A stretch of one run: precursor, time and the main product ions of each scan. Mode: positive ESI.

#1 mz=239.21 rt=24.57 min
94.8749 3
137.1406 5
143.1878 3
151.1228 3
165.0852 4
169.0833 3
170.9247 3
179.0958 8
179.9634 10
181.1600 8
183.1763 9
192.9903 6
194.1886 7
197.0600 30
197.9597 5
203.0981 5
209.1923 4
211.0020 13
218.7483 3
220.9693 100
222.1319 16
223.1333 4

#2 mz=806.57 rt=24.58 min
260.9353 79
303.1172 16
348.2866 25
360.1294 22
424.1153 11
498.2064 24
508.1857 61
513.0571 41
519.5302 14
568.3177 54
573.2879 100
642.0321 45
688.9864 31
701.0853 30
733.2327 48
751.9479 22
762.5297 29
770.0270 13
771.3370 25
774.8704 30
787.2094 8
788.2551 58

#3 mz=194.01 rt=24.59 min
58.0051 7
109.0517 15
110.9221 8
119.9222 14
124.0866 23
134.0260 15
135.0261 45
135.9761 42
137.0428 13
147.8635 11
149.0577 16
150.0807 26
150.9828 42
152.0253 72
153.1298 33
158.9232 11
164.9908 28
166.0415 52
175.0618 43
176.0837 100
177.1463 30
179.2004 8

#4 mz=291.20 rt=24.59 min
161.1621 5
173.0723 6
188.9722 5
190.9742 6
204.9950 9
217.0903 7
229.1735 8
230.1177 5
232.0470 9
233.2143 7
243.2984 5
245.2692 20
246.2652 10
246.9978 12
248.0789 11
249.1749 18
255.1915 13
263.2574 8
271.9481 6
273.0969 100
274.1402 18
276.0543 7

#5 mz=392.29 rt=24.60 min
149.0350 35
149.9958 32
166.9435 13
279.1711 6
280.2274 7
290.2156 6
328.1820 13
331.2361 7
333.2130 8
334.1411 12
346.2658 9
347.1017 19
348.3189 10
349.1748 5
351.0787 9
355.7521 10
356.3307 15
360.1104 13
374.1455 100
375.0229 24
377.2859 6
383.2258 8

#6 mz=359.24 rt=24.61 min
107.1129 5
247.0809 7
267.0147 5
277.1937 5
282.0974 6
285.0893 6
286.2413 7
297.1088 5
299.1007 9
301.3432 5
302.3014 7
309.2858 8
313.0544 20
314.2481 11
314.9625 10
316.1505 6
329.1967 5
330.9745 6
332.2634 9
341.2560 100
342.2945 22
343.2181 5

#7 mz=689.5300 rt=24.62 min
306.9541 7
307.7581 21
333.0336 7
401.1134 10
482.0568 6
509.3144 6
543.8214 10
546.1355 8
563.1712 8
569.4052 10
583.9984 14
598.0731 8
616.2494 6
616.9862 6
624.9905 6
627.2678 13
629.0679 13
645.2672 35
647.3719 24
653.3489 9
671.1668 100
672.0645 28

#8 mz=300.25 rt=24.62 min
89.9098 100
190.2023 5
198.0202 5
206.0317 5
214.1015 7
215.2023 6
226.2453 7
240.1002 19
241.2109 6
241.9536 10
243.2250 8
244.1422 7
254.2300 23
257.2679 6
259.2021 9
264.2253 7
268.0618 4
273.3025 7
282.0574 71
283.1227 31
284.0593 7
286.0847 4

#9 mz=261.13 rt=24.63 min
120.9333 7
181.1564 9
187.7958 9
188.8191 8
200.9320 25
201.9999 23
203.1034 16
205.1061 12
215.1187 17
216.0607 16
217.0846 26
218.1134 25
218.9579 83
219.9902 14
229.0039 20
230.1191 18
230.9990 8
233.1634 27
242.2486 35
243.1282 100
244.1092 27
246.1638 11

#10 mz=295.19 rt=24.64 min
182.1158 7
197.0697 5
207.9975 8
227.0162 28
234.9791 11
236.2027 7
236.8598 8
240.1847 6
249.0312 21
250.0497 9
250.9980 22
252.1015 12
252.9873 9
254.1546 15
259.2393 10
263.2883 8
267.2031 15
268.1711 10
276.2941 9
277.0771 100
278.1879 19
280.2354 11

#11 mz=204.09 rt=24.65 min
110.1343 3
122.0855 4
126.0235 59
137.9594 15
147.0244 3
148.0953 3
158.0816 3
158.9602 3
160.0802 3
161.0193 3
162.0337 9
168.0614 34
174.1860 2
176.1398 11
185.9799 100
187.0393 10
189.0450 13

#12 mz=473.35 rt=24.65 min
245.0754 7
311.2744 5
313.0027 8
320.3579 5
331.3621 5
335.3326 5
385.1186 5
413.3236 64
414.2680 6
417.2842 6
426.9920 7
429.2778 30
430.1353 12
430.6519 7
431.3387 78
432.3073 7
437.1990 8
441.0701 7
445.0730 15
454.0814 13
455.1717 100
456.1054 13

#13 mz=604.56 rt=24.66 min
213.2002 15
227.0778 14
293.1547 11
338.3502 24
348.0804 9
372.3385 12
477.2370 17
484.8998 13
487.0874 9
505.2203 21
506.1350 9
517.3348 11
522.8773 10
524.0076 22
536.3061 19
541.2103 26
542.2227 14
545.3318 26
561.2983 12
576.5586 8
586.3464 100
587.2661 30

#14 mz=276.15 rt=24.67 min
133.1317 7
164.1148 8
177.1353 5
187.1492 5
191.0470 5
202.2194 10
206.1746 6
216.1734 15
218.9854 7
220.1795 8
230.2231 17
232.1054 13
233.1678 10
234.0791 14
235.0437 17
240.2648 5
241.2466 6
244.0771 14
248.1112 15
249.1763 6
258.1385 100
259.0734 14

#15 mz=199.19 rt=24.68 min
68.9957 15
80.9269 23
82.9584 55
84.0135 15
93.0858 14
94.0830 13
95.9369 13
97.1351 14
97.9128 29
108.1017 20
111.8882 16
120.9082 22
121.9642 20
126.0486 19
139.0410 34
139.9952 15
157.0473 26
157.9149 14
166.8458 23
171.1475 24
181.0431 100
181.9708 24

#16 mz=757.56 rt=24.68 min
275.0505 27
279.3513 27
336.3724 19
373.4096 85
391.3607 17
399.2933 33
474.1970 23
537.0356 36
553.2794 20
612.2814 20
620.9479 46
628.8621 21
647.1155 16
649.1833 25
674.8346 20
712.1635 21
713.3185 55
714.4785 44
730.1533 27
739.1003 100
740.2598 61
741.6158 20

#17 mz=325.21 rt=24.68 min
161.1375 3
177.1330 3
198.8305 2
212.1873 2
213.1642 5
239.0988 2
252.9094 5
257.1134 2
265.0153 3
266.0193 3
266.8810 4
268.1981 30
269.1417 100
279.0853 7
280.1580 4
281.2331 3
281.9352 4
289.3236 7
293.0279 2
297.0664 4
307.1003 48
308.1858 12

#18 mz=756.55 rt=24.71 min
341.3883 34
357.9330 49
381.3368 67
432.1561 33
454.2923 79
496.5858 29
523.8504 74
528.4039 48
538.9820 30
548.3199 50
552.1176 28
586.9339 72
594.1597 32
616.2951 49
661.9631 47
672.0992 48
677.0516 33
685.5553 37
713.4827 100
714.8286 52
720.5845 50
739.2320 95

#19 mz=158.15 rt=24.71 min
59.9775 11
82.0277 2
82.8978 6
84.9126 14
88.0352 4
98.0730 20
101.9767 100
109.0304 7
112.0444 3
114.1080 2
116.0984 11
118.0437 3
126.0243 5
130.0986 19
140.0163 64
141.1696 20

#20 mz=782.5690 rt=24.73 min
324.0806 40
391.2381 27
392.3601 27
455.1212 70
461.0949 35
508.2514 64
526.6478 52
570.1705 29
586.3377 36
620.3686 35
642.7870 27
665.0529 100
666.7993 37
678.2278 30
721.9057 79
736.3591 53
738.2512 40
746.6311 73
762.2789 29
763.9918 100
765.2018 38
768.4272 49

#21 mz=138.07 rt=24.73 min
68.9658 18
82.0296 7
83.9510 3
94.9386 9
95.9750 100
96.8757 89
106.8753 5
109.0040 6
110.0461 27
119.9063 19
120.9660 19
122.8845 11

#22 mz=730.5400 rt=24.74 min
315.3904 79
355.8968 44
373.3225 46
496.3338 59
514.1867 27
519.2746 53
575.5643 30
589.3950 78
604.2389 27
614.5931 23
615.3629 42
644.2794 25
646.4368 36
651.3789 36
670.4783 61
672.4462 28
673.1638 46
685.2007 27
694.8884 24
711.8239 49
712.3561 100
713.1826 38

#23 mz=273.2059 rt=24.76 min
185.0167 8
199.1398 50
214.1733 3
216.8780 11
231.0268 5
232.1955 2
241.0828 100
245.1544 4
255.1440 17
256.1255 3
259.0184 16

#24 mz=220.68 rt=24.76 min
148.9824 11
150.0617 13
152.0358 11
161.0633 11
162.1129 12
163.1038 15
164.0644 22
164.9903 16
175.1291 14
176.0948 22
177.0497 16
178.0580 44
179.0635 23
180.0739 17
191.0691 12
192.0395 31
193.0496 16
202.0854 91
203.1019 100
204.0638 57
205.2292 14
206.0090 14

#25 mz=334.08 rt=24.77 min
216.0607 4
221.1743 8
236.1481 4
259.0703 4
271.1734 5
272.2526 6
273.2474 13
274.1158 8
275.2924 6
276.2599 6
287.1341 6
288.0284 8
289.1163 6
290.1905 6
291.2294 5
292.1335 6
292.9648 8
305.3231 4
306.3802 7
315.2181 25
316.1518 100
317.1574 16

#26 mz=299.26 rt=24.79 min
172.9046 6
197.0845 7
211.2284 6
217.0317 7
239.0803 20
241.0893 11
242.9973 5
245.1380 7
249.0862 7
253.1259 16
254.1557 28
255.1394 24
256.2570 10
257.1891 13
258.1397 14
263.3309 6
267.1662 7
271.1703 17
272.1360 9
281.0732 100
282.0403 36
283.1332 7

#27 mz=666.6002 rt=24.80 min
263.1617 17
375.3130 19
405.1630 22
424.9846 17
521.3696 20
535.1982 35
539.2947 20
541.2352 17
565.3649 17
595.1788 36
603.2732 42
605.1865 27
607.9494 20
608.4649 21
613.3037 20
621.9786 38
623.1860 19
623.8631 18
624.4106 22
631.9259 21
649.2371 100
650.2479 26

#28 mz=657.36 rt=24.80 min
379.1769 18
419.8966 15
472.3452 14
508.2556 16
530.2518 23
531.1759 34
557.0063 13
569.1865 13
575.3308 13
578.1813 13
584.4278 12
589.1877 42
594.2669 17
611.3282 18
611.9988 19
613.2380 42
613.7516 19
621.9700 27
624.5490 14
629.3619 16
638.9937 100
640.1406 23

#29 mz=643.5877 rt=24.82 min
349.0438 30
373.1704 34
387.1647 28
392.8346 40
432.4766 50
439.2615 25
486.3001 28
505.3869 57
517.0786 65
545.5447 100
554.5005 33
570.3905 97
583.7242 28
597.1537 67
598.2151 79
599.4510 52
600.2269 34
603.2810 40
624.8932 38
625.5427 31
626.2272 32
634.4189 48

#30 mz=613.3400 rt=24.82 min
223.1730 21
268.9348 31
323.2198 17
332.9815 15
345.2119 27
386.1510 21
392.6654 18
457.0254 25
485.2568 44
497.2859 33
507.3076 28
510.9632 20
516.4118 20
516.9687 21
531.5862 20
532.9866 17
541.4144 16
569.3390 47
572.0953 16
577.3047 39
595.2027 100
595.8783 25

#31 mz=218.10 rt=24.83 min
125.9805 27
133.9822 9
135.9478 8
137.9515 10
148.1940 7
160.0928 7
160.9825 13
167.9245 58
170.0121 7
173.1967 9
174.0677 14
174.9762 17
176.0209 27
176.9932 39
178.0542 8
186.1297 25
188.1780 9
190.1339 30
200.0778 100
201.0146 14
202.0929 13
203.1811 14

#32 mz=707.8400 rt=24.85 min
255.1739 12
324.8748 12
353.3135 31
369.3412 34
379.2826 13
425.3925 15
473.2872 12
483.2070 20
491.1682 27
546.0718 26
550.1661 24
589.2147 23
646.2047 21
648.4194 27
649.4769 25
654.1736 27
662.1189 13
663.8010 21
671.9538 16
688.9844 83
689.6451 100
690.3891 20

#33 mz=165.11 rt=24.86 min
58.9568 2
82.9856 25
96.8953 3
107.0610 3
108.9938 13
119.9974 6
121.0544 5
122.0686 7
123.0759 17
123.9817 48
124.9464 2
136.9642 13
138.0363 3
147.0213 17
148.0197 100

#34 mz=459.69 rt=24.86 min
209.1884 6
251.1421 9
268.0702 9
289.1042 8
332.1759 7
388.1915 13
392.3007 12
401.1429 22
402.2585 11
403.1762 7
413.2295 31
414.2002 12
415.1273 10
416.1049 7
417.3740 8
424.0983 8
430.1529 6
440.3314 6
441.0762 100
441.8325 21
442.3644 17
443.2310 6

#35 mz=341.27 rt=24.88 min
174.0287 13
211.1581 11
216.2764 17
259.0730 21
260.0207 9
273.1408 9
280.2454 11
282.3348 8
282.9992 10
285.1173 10
295.2354 18
296.2039 18
297.1541 12
298.1662 21
299.3053 12
300.3519 8
313.1088 11
314.2823 24
323.1101 100
324.0352 46
326.3664 7
332.0229 13

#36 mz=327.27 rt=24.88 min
155.1372 8
197.2203 7
198.9686 4
213.0932 8
214.8692 8
249.1037 6
255.2659 8
263.1685 5
267.1104 9
269.1313 7
271.1270 7
281.1615 10
282.2517 11
283.1509 10
284.2455 8
285.1410 9
291.1541 8
295.2318 5
299.1805 13
309.1150 100
310.1445 29
312.2766 5

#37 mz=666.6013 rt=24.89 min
366.6633 35
419.3526 31
440.1558 17
443.4427 31
474.2838 19
491.2288 24
492.5923 19
504.9633 26
540.8914 45
569.3039 23
572.2664 17
599.1393 15
602.5295 29
620.1643 15
620.9252 31
622.1611 18
625.5116 26
629.9688 46
630.5613 56
631.3849 23
648.0513 71
649.1680 100

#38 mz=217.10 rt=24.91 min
72.9474 7
119.0087 9
122.9804 7
135.0417 13
143.1707 14
145.1181 9
157.1094 11
161.0832 8
171.0926 8
172.1258 11
172.9958 25
174.1646 13
175.0114 43
175.9870 24
176.9931 8
187.0985 22
188.2239 26
189.0893 64
198.2047 15
199.0502 100
200.0538 37
202.0438 9

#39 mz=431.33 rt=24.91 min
247.1845 2
270.8617 2
289.2235 2
294.9156 2
311.2333 3
333.0976 2
362.8481 7
371.2049 9
372.4021 4
385.2667 4
386.1798 2
387.3966 4
388.3082 2
395.1395 4
403.2084 4
407.9525 2
413.2239 100
414.2040 17

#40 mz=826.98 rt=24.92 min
331.2250 72
485.4993 33
499.1682 64
504.9588 25
527.0383 34
537.4717 92
576.1511 66
658.9261 42
684.2596 47
709.2900 68
728.3036 47
758.4379 96
765.4119 46
767.1251 25
767.6685 75
768.8479 40
780.4358 53
781.3862 100
796.6728 41
808.2598 80
809.2463 34
810.2898 28

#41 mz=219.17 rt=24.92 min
109.0527 4
123.1598 4
134.8822 5
145.1633 5
147.9223 4
158.9808 5
160.9821 7
162.0768 3
163.0368 7
173.1070 5
175.1685 5
176.0742 10
176.8966 18
178.0625 11
189.2024 6
191.0865 17
192.1963 4
198.0288 4
201.0835 35
202.0667 17
203.1223 100
204.1950 7

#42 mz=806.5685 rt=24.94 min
326.2309 18
386.1707 18
418.3394 17
483.9170 52
512.8597 11
516.3834 24
520.0072 23
602.2136 14
604.2288 32
623.4899 11
660.9323 27
680.0378 17
687.0875 17
725.1324 15
741.0439 13
744.5021 38
746.4058 21
759.5687 44
765.8382 14
768.6140 21
775.4344 53
788.1931 100

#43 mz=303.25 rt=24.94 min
180.1989 2
216.1932 2
229.2019 2
243.2237 5
244.9767 3
246.2051 2
257.1121 4
259.1524 4
261.0657 6
267.1373 4
275.1292 3
285.2072 100
286.1077 8

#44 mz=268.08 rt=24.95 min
193.9755 100
208.1340 3
224.1770 3
225.0387 4
240.2161 7
250.1660 12
251.1798 3

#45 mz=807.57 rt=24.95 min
283.0320 15
408.9536 19
435.2435 37
438.1779 28
455.2776 16
458.9497 17
460.9447 15
487.0318 16
493.4995 21
509.2094 77
543.6105 20
577.4662 14
584.9233 20
657.2833 17
659.3652 20
675.2206 54
727.7850 25
736.9647 15
739.1147 22
761.2437 49
765.0700 21
789.3597 100

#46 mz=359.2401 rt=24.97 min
173.1515 9
186.1073 7
200.1319 7
212.2478 14
231.0660 10
274.2147 10
275.0817 10
283.1739 7
297.0081 10
299.2338 18
300.9504 7
312.9317 18
315.0697 8
317.1476 16
318.0949 7
323.1496 15
328.3293 9
331.0382 12
338.7318 7
340.2555 8
341.1853 100
342.2858 22

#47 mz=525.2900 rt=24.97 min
245.1725 30
253.2348 19
257.0675 55
302.1838 25
323.2815 29
362.1624 37
387.2724 27
395.9682 20
407.8856 21
413.2572 42
425.1330 30
427.2008 25
445.1813 35
463.3139 48
467.1822 22
478.9692 77
481.5561 49
489.1972 42
490.2222 29
507.0553 100
508.2396 43
510.2234 53

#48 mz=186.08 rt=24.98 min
80.0435 2
83.0641 2
83.9432 8
98.9080 3
111.0185 2
112.0453 7
124.0527 3
126.0522 22
126.9730 9
130.1327 18
139.9465 12
140.9696 4
141.9359 3
144.0652 28
144.9691 8
154.0657 3
158.0260 10
168.0199 100
169.1931 7
171.1914 11

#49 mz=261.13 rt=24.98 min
123.0927 9
162.9936 12
176.2207 20
178.1786 12
188.2309 9
189.0851 9
200.0599 8
201.0179 10
202.1039 15
203.1128 15
205.0274 21
215.1806 35
215.9494 16
217.0502 22
218.1293 13
219.0156 62
228.1190 12
231.2808 25
233.2750 19
243.2270 100
244.1225 35
246.0381 13

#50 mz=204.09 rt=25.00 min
122.0738 5
125.9315 47
133.8808 3
138.1658 11
144.0875 7
147.0708 3
148.1754 9
161.1677 5
161.9801 10
163.0795 11
167.9382 31
173.9126 4
175.0469 2
176.1181 15
182.9816 4
186.0310 100
186.9957 6
189.0888 28

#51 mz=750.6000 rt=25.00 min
286.0282 17
409.1013 19
415.0647 15
439.0657 30
446.1758 20
462.9969 29
469.1149 17
522.4724 18
571.1883 19
606.7225 16
621.0803 29
628.7396 31
636.3380 12
642.3698 17
662.7538 11
689.0696 12
707.1728 55
715.1751 17
722.4462 14
731.9923 26
732.5293 69
733.2806 100

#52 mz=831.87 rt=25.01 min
249.2490 48
410.0735 30
412.2607 44
437.2273 55
483.9237 98
484.9016 60
497.1128 37
549.1210 32
633.4643 100
641.4137 30
657.9940 34
677.9257 94
696.1232 32
700.4156 37
742.2202 47
746.6604 89
771.9525 66
786.1594 54
787.4808 62
801.0349 85
813.1924 81
814.3319 50

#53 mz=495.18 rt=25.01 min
317.2663 10
319.1227 12
324.9485 9
339.1522 11
366.7979 20
369.1586 11
370.8324 20
377.2630 11
399.0531 17
408.4714 22
413.0076 23
419.0342 9
421.3840 15
437.2054 16
445.5254 20
449.2875 47
451.3235 13
466.8943 15
472.6872 13
477.2086 100
477.9605 29
480.1003 11

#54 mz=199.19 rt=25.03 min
68.9384 18
80.8950 63
81.9928 13
82.9398 55
84.0173 44
93.8584 20
96.9437 24
97.8834 41
101.0994 17
107.0171 25
107.8768 37
114.0255 19
114.9897 17
120.8942 16
128.9937 12
139.0328 15
139.9680 27
153.1026 12
157.1161 18
171.1075 34
180.9854 100
182.1190 22

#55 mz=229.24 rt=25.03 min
71.0782 6
116.1100 6
117.0800 5
129.9866 6
146.1422 6
146.9876 5
151.0201 4
156.0480 5
168.1308 5
178.9960 5
183.0913 18
185.8957 5
186.9983 42
187.9752 27
189.0289 5
193.0203 8
201.2056 24
202.2353 6
211.0431 100
212.0946 39
213.9994 18
215.1857 9

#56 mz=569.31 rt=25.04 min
348.9915 27
350.0955 32
373.4610 30
426.4537 25
445.4150 31
449.1187 26
468.1935 25
471.1472 32
471.7826 33
479.1682 35
489.0083 26
501.1269 34
511.2025 36
524.5211 40
525.3845 31
526.2969 56
527.9832 46
532.3242 24
533.1747 54
550.6969 100
551.2781 80
552.0914 44

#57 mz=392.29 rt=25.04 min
149.1144 45
149.9828 17
261.1970 9
262.3095 12
265.2219 27
279.1039 7
279.9232 12
289.2297 13
305.3183 9
322.2975 10
331.1250 15
332.2115 23
333.2272 10
334.1533 14
346.3412 29
347.0154 12
347.9966 23
348.9915 10
351.2039 9
360.2033 8
374.2113 100
375.1350 52

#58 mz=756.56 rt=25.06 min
224.2239 15
274.2321 17
307.2381 25
368.1776 33
419.2257 37
424.1480 14
469.2154 19
487.0600 15
520.8880 19
630.8522 15
635.9462 17
675.7335 29
702.3334 18
710.2169 26
710.7842 100
712.3137 23
713.0635 25
719.9988 63
721.1142 42
738.2806 45
738.7963 63
739.3086 35

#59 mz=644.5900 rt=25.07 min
285.1786 11
324.6620 9
328.2485 8
390.1231 20
432.1812 9
532.0024 7
552.6171 7
562.3021 10
564.5163 9
573.2663 7
575.9186 29
578.2264 8
584.4260 8
585.3682 15
600.7825 8
601.3329 23
602.2240 9
608.0873 8
617.2879 21
625.7971 17
626.4338 100
627.1741 38

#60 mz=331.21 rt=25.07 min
132.0930 3
191.0970 3
195.2487 6
203.0553 5
231.1486 4
243.1224 5
257.2348 3
259.2999 5
269.1865 4
271.1384 3
272.1239 9
273.0159 4
285.0786 9
287.0809 7
288.6817 3
295.3384 8
299.1170 6
303.2267 5
310.8877 3
313.1712 100
314.0099 12
317.1714 7

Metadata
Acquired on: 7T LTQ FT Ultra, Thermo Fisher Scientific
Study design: Dissolved organic matter in reef seawater was profiled to test how sponge metabolism changes its composition. Seawater entering (inhalant) and exiting (exhalent) two Caribbean sponge species was compared with off reef seawater.
Run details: run type: pooled QC; method: reverse phase LC, positive ESI, FT-ICR
Project: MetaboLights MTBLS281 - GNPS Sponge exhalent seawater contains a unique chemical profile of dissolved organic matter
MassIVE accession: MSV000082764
